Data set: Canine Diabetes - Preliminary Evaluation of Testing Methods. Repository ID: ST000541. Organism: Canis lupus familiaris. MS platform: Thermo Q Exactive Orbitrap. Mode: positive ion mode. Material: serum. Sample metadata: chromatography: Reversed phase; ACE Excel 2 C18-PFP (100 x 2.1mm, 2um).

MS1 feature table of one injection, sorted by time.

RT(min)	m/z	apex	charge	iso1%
9.72	167.5751	8.3e4	-	-
9.73	79.0178	2.2e5	-	-
9.73	241.1063	1.0e5	-	-
9.74	135.0801	2.2e5	-	-
9.74	369.1878	8.3e4	-	-
9.74	292.0843	8.1e4	-	-
9.76	149.0593	2.2e5	-	-
9.76	211.0959	2.0e5	-	-
9.76	367.0626	8.8e4	-	-
9.77	83.5168	1.9e5	-	-
9.79	333.2139	1.2e5	-	-
9.80	106.0287	1.7e5	-	-
9.80	286.2005	1.6e5	-	-
9.80	88.5089	1.1e5	-	-
9.81	295.1510	1.9e5	-	-
9.81	104.5318	1.4e5	-	-
9.81	157.1221	9.1e4	-	-
9.83	82.0220	5.4e5	-	-
9.83	82.5371	3.5e5	-	-
9.83	83.5168	2.1e5	-	-
9.83	103.5317	1.2e5	-	-
9.83	109.1013	1.1e5	-	-
9.83	173.1167	1.1e5	-	-
9.85	70.0125	7.5e5	-	-
9.85	130.0650	5.1e5	1	9
9.85	162.0673	3.0e5	-	-
9.85	148.5387	1.7e5	-	-
9.85	203.1273	1.2e5	-	-
9.86	95.0438	2.8e5	-	-
9.86	171.1376	1.1e5	-	-
9.86	153.1272	9.2e4	-	-
9.88	363.2155	8.5e5	1	23
9.88	102.0063	3.3e5	-	-
9.88	109.0416	2.4e5	-	-
9.88	262.6247	1.4e5	-	-
9.88	216.1590	1.0e5	-	-
9.88	367.2080	9.7e4	-	-
9.89	94.5456	2.1e5	-	-
9.90	231.0758	7.9e5	1	12
9.90	90.5067	3.2e5	-	-
